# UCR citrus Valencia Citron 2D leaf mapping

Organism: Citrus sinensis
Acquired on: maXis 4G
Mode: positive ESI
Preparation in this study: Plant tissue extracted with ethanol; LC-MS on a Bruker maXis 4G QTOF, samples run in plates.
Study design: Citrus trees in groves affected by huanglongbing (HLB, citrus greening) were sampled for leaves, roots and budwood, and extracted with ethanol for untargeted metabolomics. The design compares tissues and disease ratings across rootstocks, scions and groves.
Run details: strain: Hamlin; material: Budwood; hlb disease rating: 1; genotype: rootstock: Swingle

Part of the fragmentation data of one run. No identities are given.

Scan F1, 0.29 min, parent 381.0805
> 102.0523 12;
> 116.0701 105;
> 117.0758 9;
> 175.0816 10;
> 198.0298 13;
> 201.0136 10;
> 203.0516 11;
> 205.0578 11;
> 219.0051 13;
> 229.0483 11;
> 241.1534 11;
> 246.1602 10;
> 249.0282 11;
> 257.0833 10;
> 299.7964 11;
> 301.1498 11;
> 379.2095 10;
> 381.0798 1000

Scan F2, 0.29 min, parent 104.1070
> 86.0598 56;
> 87.0450 151;
> 104.1069 1000

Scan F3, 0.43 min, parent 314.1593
> 89.0540 61;
> 107.0190 65;
> 121.0665 594;
> 122.0699 83;
> 144.9641 56;
> 149.0578 87;
> 152.1136 117;
> 167.9908 52;
> 179.0238 49;
> 203.0020 54;
> 233.9447 54;
> 258.0695 58;
> 280.0807 78;
> 281.0564 87;
> 291.9029 65;
> 304.0582 81;
> 312.0775 61;
> 314.1635 1000

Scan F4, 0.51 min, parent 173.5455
> 130.0117 96;
> 132.0016 82;
> 132.0289 214;
> 133.0363 118;
> 143.1173 71;
> 144.0126 82;
> 148.0454 129;
> 150.0133 282;
> 151.0121 136;
> 156.9638 64;
> 157.0159 79;
> 162.0391 511;
> 171.0417 1000;
> 172.0315 100

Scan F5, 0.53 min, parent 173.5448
> 85.0269 45;
> 97.0289 66;
> 99.0455 96;
> 117.0105 34;
> 124.9921 105;
> 127.9976 38;
> 137.0253 66;
> 143.0023 47;
> 147.0371 83;
> 150.0130 107;
> 157.1103 43;
> 158.0032 38;
> 162.0354 194;
> 163.0412 81;
> 171.0075 64;
> 171.0417 1000

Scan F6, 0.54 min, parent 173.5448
> 97.0676 33;
> 106.9833 38;
> 109.1025 36;
> 110.9760 38;
> 116.9874 36;
> 119.0204 54;
> 122.0140 40;
> 140.0228 31;
> 143.9876 37;
> 147.0351 32;
> 150.0120 88;
> 153.0310 47;
> 156.9648 33;
> 162.0134 41;
> 162.0403 104;
> 167.9693 40;
> 170.0463 116;
> 171.0421 1000

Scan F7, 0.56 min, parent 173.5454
> 106.0112 36;
> 128.0254 59;
> 133.9852 30;
> 136.0540 31;
> 137.0283 18;
> 147.0484 27;
> 148.0379 27;
> 150.0143 58;
> 151.0157 29;
> 151.9385 28;
> 153.0289 29;
> 155.1220 24;
> 156.0321 29;
> 158.0971 20;
> 162.0346 78;
> 170.0371 77;
> 171.0424 1000;
> 172.0433 38

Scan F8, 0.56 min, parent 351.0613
> 124.9916 156;
> 143.0006 175;
> 160.0759 454;
> 177.0126 123;
> 177.0503 149;
> 185.0114 152;
> 203.0213 1000;
> 221.0331 123;
> 233.0001 119;
> 250.9467 104;
> 262.0318 152;
> 289.0922 104;
> 323.0697 375;
> 341.0734 457;
> 349.0730 112;
> 349.1129 160;
> 349.1447 387;
> 351.0613 691

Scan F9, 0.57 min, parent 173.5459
> 85.0255 39;
> 119.0169 76;
> 122.0219 66;
> 127.0181 47;
> 128.0206 47;
> 137.0259 63;
> 142.9997 102;
> 145.0575 44;
> 148.0291 42;
> 150.0103 42;
> 153.0403 48;
> 156.9672 56;
> 158.9208 45;
> 161.0382 44;
> 162.0122 50;
> 162.0349 253;
> 170.0376 60;
> 171.0416 1000

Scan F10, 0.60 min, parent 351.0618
> 98.9754 164;
> 124.9894 194;
> 149.0807 136;
> 160.0762 253;
> 161.0142 302;
> 177.0013 139;
> 177.0468 157;
> 185.0121 185;
> 203.0273 688;
> 221.0328 271;
> 263.0371 182;
> 289.0871 247;
> 310.1297 296;
> 322.1375 133;
> 323.0679 519;
> 341.0736 315;
> 349.1348 238;
> 351.0594 1000

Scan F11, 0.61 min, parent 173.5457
> 98.9749 33;
> 102.9680 61;
> 115.0528 28;
> 132.0039 55;
> 147.0444 33;
> 147.8957 47;
> 148.0396 125;
> 150.0131 146;
> 151.0303 31;
> 152.0292 49;
> 156.9700 88;
> 157.0436 43;
> 160.0448 57;
> 162.0353 113;
> 162.0831 47;
> 162.1571 54;
> 163.9625 68;
> 171.0421 1000

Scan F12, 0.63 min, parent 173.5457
> 112.9717 50;
> 119.0115 54;
> 126.9981 67;
> 131.9751 57;
> 132.0039 54;
> 137.0063 44;
> 145.0471 46;
> 148.0210 42;
> 150.0155 166;
> 151.0278 44;
> 153.0301 52;
> 156.9622 54;
> 162.0360 92;
> 164.9855 50;
> 170.9302 50;
> 170.9745 54;
> 170.9951 57;
> 171.0421 1000

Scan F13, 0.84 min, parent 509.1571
> 225.0020 103;
> 235.0945 107;
> 251.0706 413;
> 252.0671 180;
> 269.0758 113;
> 281.0800 1000;
> 282.0835 250;
> 284.7969 83;
> 299.0895 467;
> 300.0920 117;
> 322.9166 100;
> 363.0576 87;
> 384.9188 90;
> 396.8658 87;
> 404.3432 100;
> 454.8048 90;
> 464.8178 110;
> 497.9497 87

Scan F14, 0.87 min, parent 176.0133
> 84.9613 205;
> 119.0755 197;
> 124.9712 197;
> 125.0024 134;
> 128.9541 173;
> 138.0448 315;
> 138.9537 150;
> 156.9649 1000;
> 158.0031 276;
> 158.1880 150;
> 162.0319 126;
> 162.0684 315;
> 166.0252 260;
> 176.0161 850

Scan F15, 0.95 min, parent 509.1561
> 111.9691 44;
> 234.9849 47;
> 251.0689 414;
> 269.0799 136;
> 280.1374 47;
> 281.0793 1000;
> 282.0854 144;
> 292.0885 45;
> 299.0892 196;
> 300.1469 74;
> 322.1086 94;
> 350.8820 47;
> 362.2686 44;
> 433.0624 54;
> 435.0797 77;
> 445.1330 52;
> 456.8222 59;
> 463.9079 47

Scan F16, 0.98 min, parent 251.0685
> 160.0090 53;
> 166.0859 64;
> 177.0059 47;
> 180.9477 37;
> 199.9126 41;
> 201.0170 34;
> 204.9384 31;
> 207.1481 31;
> 208.9321 62;
> 216.9416 33;
> 220.9198 52;
> 221.0738 49;
> 234.8879 41;
> 234.9519 77;
> 235.9432 36;
> 237.0340 46;
> 239.0943 43;
> 251.0723 1000

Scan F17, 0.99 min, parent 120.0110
> 96.9936 123;
> 120.0117 1000

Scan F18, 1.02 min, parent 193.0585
> 96.9958 539;
> 123.9638 436;
> 135.0450 667;
> 148.0475 590;
> 152.0331 718;
> 155.0914 795;
> 161.0219 641;
> 171.0614 795;
> 172.0252 333;
> 177.1090 308;
> 179.0511 744;
> 193.0618 1000

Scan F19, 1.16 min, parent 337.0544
> 135.9907 12;
> 155.0852 19;
> 163.0869 14;
> 179.0100 10;
> 179.0727 11;
> 187.0243 16;
> 197.0832 12;
> 247.0074 9;
> 255.0023 10;
> 259.0975 11;
> 284.3520 12;
> 294.9238 10;
> 312.9304 9;
> 314.9173 12;
> 319.0385 18;
> 322.1609 14;
> 335.0495 14;
> 337.0524 1000

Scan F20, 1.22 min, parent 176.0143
> 150.0068 317;
> 157.9997 492;
> 162.0290 445;
> 176.0131 1000

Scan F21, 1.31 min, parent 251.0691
> 87.0075 89;
> 114.1039 71;
> 117.0344 111;
> 136.0767 84;
> 146.0639 129;
> 158.9317 147;
> 174.9661 138;
> 177.0063 93;
> 187.0145 102;
> 206.9845 191;
> 212.0845 93;
> 212.9562 71;
> 217.9274 111;
> 221.9718 62;
> 234.9492 178;
> 238.9151 107;
> 247.0265 138;
> 251.0702 1000

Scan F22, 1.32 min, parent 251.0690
> 109.0241 226;
> 128.0307 82;
> 133.0274 88;
> 167.0748 76;
> 171.0831 82;
> 182.9794 85;
> 192.9961 72;
> 197.0958 69;
> 201.0558 104;
> 203.0691 157;
> 215.0084 88;
> 220.9120 79;
> 228.0888 85;
> 232.0466 123;
> 233.0699 101;
> 234.9553 258;
> 239.0841 82;
> 251.0691 1000

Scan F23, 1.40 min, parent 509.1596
> 136.0368 93;
> 177.0532 107;
> 197.0809 75;
> 251.0682 294;
> 253.1030 66;
> 269.0770 168;
> 281.0795 1000;
> 282.0849 305;
> 288.0970 64;
> 299.0910 330;
> 311.1113 118;
> 336.1252 71;
> 437.7144 55;
> 450.1374 61;
> 457.0423 62;
> 472.1345 61;
> 486.1812 61;
> 498.4867 53

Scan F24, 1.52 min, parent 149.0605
> 84.9581 73;
> 89.0340 49;
> 90.9083 122;
> 107.0010 61;
> 130.0081 106;
> 132.0001 61;
> 149.0612 1000

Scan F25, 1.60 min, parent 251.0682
> 131.0867 73;
> 161.0267 73;
> 166.0787 79;
> 177.0132 57;
> 192.0784 98;
> 210.9553 95;
> 212.0852 82;
> 216.9252 108;
> 229.0339 76;
> 230.0905 66;
> 234.0587 104;
> 234.9556 291;
> 235.9573 95;
> 238.9207 70;
> 241.0837 111;
> 244.0293 117;
> 249.1024 136;
> 251.0712 1000

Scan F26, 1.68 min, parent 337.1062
> 80.9092 53;
> 95.0894 59;
> 145.0872 46;
> 156.0644 68;
> 177.9314 76;
> 194.0693 83;
> 261.0345 50;
> 262.0771 52;
> 269.9160 52;
> 292.1122 46;
> 295.9208 66;
> 297.9395 64;
> 304.1176 48;
> 321.0315 61;
> 322.0540 59;
> 326.0953 50;
> 333.0897 63;
> 337.1042 1000

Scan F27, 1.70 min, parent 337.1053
> 91.0545 83;
> 110.9745 104;
> 123.0069 114;
> 161.0272 90;
> 215.0598 83;
> 276.9066 90;
> 280.9287 93;
> 294.0740 97;
> 294.8513 107;
> 294.8851 100;
> 294.9160 232;
> 295.1157 107;
> 295.9262 97;
> 312.9265 239;
> 314.9373 90;
> 328.1583 107;
> 331.9486 97;
> 337.1085 1000

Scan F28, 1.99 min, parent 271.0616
> 120.0792 1000;
> 127.0425 158;
> 146.0589 172;
> 166.0888 385;
> 172.0747 258;
> 191.0405 204;
> 202.0870 389;
> 206.0816 629;
> 207.0838 253;
> 220.0658 330;
> 226.0868 294;
> 237.0654 285;
> 240.0527 290;
> 246.1473 204;
> 253.0866 235;
> 256.1381 249;
> 257.0677 204;
> 271.0616 643

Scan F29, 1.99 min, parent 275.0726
> 144.0798 183;
> 151.0347 74;
> 172.0779 422;
> 173.0720 90;
> 202.0875 1000;
> 203.0909 122;
> 214.0556 100;
> 220.0508 78;
> 227.9635 74;
> 229.0864 321;
> 230.0832 213;
> 234.9534 257;
> 252.9660 183;
> 256.0605 104;
> 256.1321 464;
> 257.1396 327;
> 266.0686 100;
> 275.0699 90

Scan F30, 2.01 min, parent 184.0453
> 97.9694 130;
> 112.9921 102;
> 113.9647 236;
> 131.9782 106;
> 133.9828 386;
> 141.9599 215;
> 142.9858 134;
> 153.0530 106;
> 154.9560 118;
> 159.9679 1000;
> 169.0863 114;
> 170.0431 321;
> 173.0468 130;
> 177.9807 191;
> 178.9772 106;
> 179.0495 114;
> 180.0525 142;
> 184.0425 126

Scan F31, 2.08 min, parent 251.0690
> 115.0462 69;
> 137.0263 65;
> 145.0303 54;
> 172.0131 71;
> 177.0580 129;
> 200.0272 110;
> 202.9980 62;
> 206.0936 52;
> 210.0391 52;
> 220.8336 119;
> 228.0674 56;
> 228.1024 56;
> 229.0521 54;
> 229.0827 54;
> 234.9438 62;
> 234.9870 69;
> 235.9524 82;
> 251.0705 1000

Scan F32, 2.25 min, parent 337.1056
> 126.0983 61;
> 177.0166 80;
> 177.0495 80;
> 184.0718 72;
> 198.9019 85;
> 206.9351 72;
> 225.0203 85;
> 231.0119 58;
> 236.9943 69;
> 269.0141 77;
> 289.0677 85;
> 294.9251 69;
> 295.0421 74;
> 296.8695 63;
> 308.9162 58;
> 312.9202 61;
> 324.0928 94;
> 337.1053 1000

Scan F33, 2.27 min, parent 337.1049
> 131.0501 60;
> 145.0269 68;
> 147.0432 60;
> 151.0698 57;
> 153.0162 107;
> 155.0330 70;
> 189.0921 89;
> 195.0550 57;
> 217.0603 102;
> 247.8887 70;
> 249.0488 62;
> 275.0493 60;
> 296.9224 57;
> 300.2628 62;
> 312.0662 81;
> 329.0686 86;
> 329.2054 55;
> 337.1044 1000

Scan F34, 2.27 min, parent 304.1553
> 82.0731 148;
> 85.0084 138;
> 105.0666 143;
> 111.1144 158;
> 113.0598 128;
> 133.0326 167;
> 143.0679 167;
> 149.0565 128;
> 179.0237 133;
> 206.0664 143;
> 232.0627 133;
> 258.1022 197;
> 259.0423 143;
> 259.0927 1000;
> 261.0252 133;
> 265.0584 158;
> 287.0696 133;
> 288.0521 163

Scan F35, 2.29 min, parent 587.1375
> 168.0752 69;
> 174.1156 66;
> 259.1024 68;
> 319.0609 66;
> 327.1574 99;
> 355.0081 60;
> 385.1833 66;
> 405.0632 60;
> 433.1215 66;
> 438.0777 58;
> 453.1407 69;
> 455.0921 223;
> 565.1487 62;
> 568.0205 60;
> 584.2097 73;
> 585.1334 203;
> 585.6317 77;
> 587.1431 1000

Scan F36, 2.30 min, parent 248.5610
> 93.0711 87;
> 124.9891 106;
> 151.0413 1000;
> 161.0107 124;
> 168.9884 81;
> 179.0293 127;
> 201.0141 93;
> 203.0226 382;
> 204.0269 161;
> 221.0324 339;
> 223.9658 109;
> 224.1907 93;
> 228.7798 143;
> 229.0896 93;
> 230.0891 93;
> 237.0540 714;
> 242.7900 106;
> 246.0562 575

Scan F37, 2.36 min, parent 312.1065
> 120.0795 236;
> 149.0616 670;
> 151.0370 269;
> 167.0759 160;
> 188.0470 141;
> 223.0938 132;
> 224.1014 156;
> 240.0842 260;
> 248.8834 217;
> 251.0740 236;
> 252.0736 198;
> 257.9850 151;
> 261.0261 132;
> 263.0761 179;
> 265.0088 160;
> 294.9142 217;
> 295.2246 151;
> 312.1056 1000

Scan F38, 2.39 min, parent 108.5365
> 87.0039 354;
> 96.0091 432;
> 97.5133 43;
> 98.5125 1000;
> 105.0163 74

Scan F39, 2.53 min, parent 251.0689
> 95.0901 153;
> 133.9653 112;
> 135.1105 112;
> 136.1204 128;
> 145.0572 178;
> 172.9894 107;
> 187.0830 124;
> 189.0821 149;
> 196.9179 107;
> 198.9593 120;
> 205.0834 116;
> 209.1149 169;
> 210.9490 132;
> 233.1157 165;
> 234.9500 107;
> 238.0800 673;
> 249.1188 264;
> 251.0690 1000

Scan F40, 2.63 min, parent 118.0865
> 76.9353 119;
> 118.0855 1000

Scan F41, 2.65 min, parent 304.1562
> 83.0837 95;
> 99.0470 133;
> 113.0584 140;
> 146.9944 129;
> 147.0819 114;
> 177.0580 114;
> 198.0720 106;
> 205.0595 87;
> 216.0524 99;
> 217.0535 114;
> 229.0541 144;
> 245.1275 91;
> 252.9697 102;
> 259.0980 1000;
> 272.0720 133;
> 290.1038 121;
> 297.0359 87;
> 299.9016 91

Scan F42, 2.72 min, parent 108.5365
> 86.0101 418;
> 87.0050 836;
> 89.0101 507;
> 96.0092 1000;
> 105.0093 418

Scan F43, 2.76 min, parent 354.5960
> 153.0188 485;
> 177.0545 494;
> 179.0268 148;
> 195.0863 130;
> 201.0539 293;
> 259.0458 154;
> 275.0453 250;
> 278.0729 120;
> 301.0730 185;
> 303.0888 787;
> 305.0857 185;
> 325.0764 629;
> 334.0834 343;
> 334.2950 191;
> 335.0827 127;
> 343.0243 170;
> 343.0894 1000;
> 352.1204 108

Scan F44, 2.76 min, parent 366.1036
> 153.0188 275;
> 154.0211 54;
> 161.0136 66;
> 177.0554 190;
> 185.0107 57;
> 201.0088 57;
> 203.0240 77;
> 219.0171 84;
> 237.0300 90;
> 261.0545 54;
> 301.0671 67;
> 303.0872 528;
> 304.0916 60;
> 325.0779 560;
> 334.0834 617;
> 335.0831 69;
> 343.0870 1000;
> 344.0913 60

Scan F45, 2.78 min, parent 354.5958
> 85.0308 277;
> 124.9911 200;
> 153.0187 315;
> 177.0588 246;
> 201.0087 335;
> 201.0577 423;
> 219.0166 308;
> 225.0407 196;
> 234.9944 208;
> 252.0411 169;
> 261.0740 296;
> 303.0829 912;
> 304.0981 188;
> 305.0801 235;
> 325.0140 200;
> 325.0690 469;
> 334.0871 781;
> 343.0886 1000

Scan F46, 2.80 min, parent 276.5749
> 119.0500 126;
> 124.9897 103;
> 143.0002 180;
> 147.0436 229;
> 161.0128 115;
> 175.0405 459;
> 176.0458 76;
> 179.0235 131;
> 185.0103 98;
> 203.0244 241;
> 207.0640 1000;
> 213.0434 135;
> 221.0384 152;
> 222.0471 490;
> 234.9520 141;
> 256.0625 451;
> 263.0404 123;
> 265.0667 345

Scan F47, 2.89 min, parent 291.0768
> 78.9083 163;
> 137.0643 178;
> 158.0130 264;
> 188.9794 149;
> 200.0718 154;
> 203.9977 303;
> 204.0221 312;
> 205.0649 207;
> 222.0299 1000;
> 228.0349 159;
> 240.0414 216;
> 251.0213 163;
> 251.0652 596;
> 252.0788 159;
> 265.0894 178;
> 266.8044 192;
> 269.0404 269;
> 280.9331 168

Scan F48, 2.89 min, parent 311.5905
> 124.0109 101;
> 137.0592 95;
> 140.0000 273;
> 158.0153 105;
> 176.0236 253;
> 178.0486 91;
> 186.0051 208;
> 201.0556 140;
> 204.0199 504;
> 207.0785 107;
> 222.0290 1000;
> 223.0320 134;
> 233.0599 107;
> 250.0662 117;
> 262.0659 134;
> 279.1020 109;
> 305.0850 107;
> 307.1004 184

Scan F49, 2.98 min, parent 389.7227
> 86.0935 57;
> 132.0818 65;
> 159.0943 60;
> 184.9707 48;
> 185.0994 67;
> 211.1274 48;
> 237.0453 49;
> 254.1728 128;
> 340.2002 52;
> 340.7097 62;
> 349.1472 62;
> 354.2043 66;
> 354.7040 77;
> 375.6691 71;
> 375.7297 254;
> 376.2314 262;
> 378.0862 52;
> 389.7226 1000

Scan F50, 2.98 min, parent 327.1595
> 175.0613 61;
> 183.0874 57;
> 203.0262 55;
> 213.0639 78;
> 223.9720 48;
> 227.0716 93;
> 229.0514 64;
> 239.0678 181;
> 243.0694 52;
> 255.0671 82;
> 271.0872 70;
> 272.1196 46;
> 282.0688 44;
> 285.1103 157;
> 286.1234 55;
> 297.1086 157;
> 306.1083 46;
> 327.1626 1000

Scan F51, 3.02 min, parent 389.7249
> 109.0266 684;
> 147.0801 719;
> 161.1011 895;
> 219.9876 614;
> 237.1334 807;
> 239.0264 527;
> 243.0728 667;
> 249.8955 632;
> 324.7090 667;
> 340.2060 649;
> 340.7221 1000;
> 349.1548 719;
> 364.9173 597;
> 369.0916 632;
> 375.7210 965;
> 377.0722 597;
> 377.1175 667;
> 380.6633 842

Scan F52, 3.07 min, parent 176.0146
> 111.0280 394;
> 119.0491 324;
> 124.9979 211;
> 131.0825 451;
> 138.9573 310;
> 145.0292 464;
> 156.9661 1000;
> 158.0060 929;
> 158.9696 225;
> 159.0345 310;
> 161.0240 324;
> 163.9868 704;
> 173.0041 296;
> 173.9679 366;
> 174.0801 183

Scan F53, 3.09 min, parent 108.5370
> 96.0105 257;
> 98.5137 1000

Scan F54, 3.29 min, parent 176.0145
> 91.0528 264;
> 125.0111 407;
> 135.0680 264;
> 138.9525 121;
> 145.0276 1000;
> 147.0460 396;
> 149.0613 209;
> 150.0170 242;
> 151.9384 220;
> 156.9458 176;
> 156.9619 418;
> 157.9877 165;
> 165.0308 154;
> 176.0107 341

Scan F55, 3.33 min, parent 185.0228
> 133.9796 210;
> 142.0520 168;
> 142.9575 162;
> 142.9865 461;
> 145.1037 168;
> 151.9894 144;
> 155.0841 204;
> 161.0342 677;
> 163.0026 126;
> 170.0427 1000;
> 172.0925 168;
> 172.9674 198;
> 173.9641 180;
> 177.0410 126;
> 179.0496 293;
> 181.0108 174;
> 181.9507 228;
> 182.0538 180

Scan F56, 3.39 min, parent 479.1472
> 131.0396 102;
> 147.0482 158;
> 151.0379 149;
> 193.0497 112;
> 248.0246 96;
> 251.0677 1000;
> 252.0714 297;
> 269.0425 112;
> 269.0794 726;
> 297.0731 116;
> 313.0320 106;
> 325.1793 106;
> 393.1010 102;
> 409.0207 106;
> 415.0294 99;
> 434.1928 99;
> 458.1147 102;
> 479.1476 238

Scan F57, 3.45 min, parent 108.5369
> 87.0036 1000;
> 87.0423 222;
> 95.0114 428;
> 95.0336 571

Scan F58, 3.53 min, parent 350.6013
> 179.0246 120;
> 203.0247 98;
> 220.0602 80;
> 230.0505 100;
> 233.0604 86;
> 263.0559 77;
> 272.0605 186;
> 278.0615 109;
> 281.0675 248;
> 287.2814 75;
> 293.0865 157;
> 307.0653 89;
> 315.0828 1000;
> 320.3957 89;
> 323.0634 96;
> 325.1096 305;
> 337.1116 205;
> 349.0608 134

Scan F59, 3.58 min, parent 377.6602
> 209.0423 22;
> 217.0719 27;
> 290.1194 26;
> 304.0908 20;
> 338.6524 28;
> 340.6632 20;
> 354.1474 34;
> 354.6571 70;
> 355.1594 35;
> 359.6525 53;
> 360.1508 32;
> 361.6529 27;
> 362.6644 46;
> 363.6511 19;
> 367.6700 23;
> 368.6570 76;
> 369.1524 57;
> 377.6586 1000

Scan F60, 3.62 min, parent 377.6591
> 128.0708 98;
> 189.0398 105;
> 209.0896 108;
> 234.1557 101;
> 257.0785 111;
> 263.9398 141;
> 305.1423 98;
> 319.0446 108;
> 322.8629 108;
> 334.9846 121;
> 336.8985 108;
> 340.6672 108;
> 354.6591 105;
> 354.8778 105;
> 369.1636 98;
> 369.6501 98;
> 376.1457 105;
> 377.6600 1000
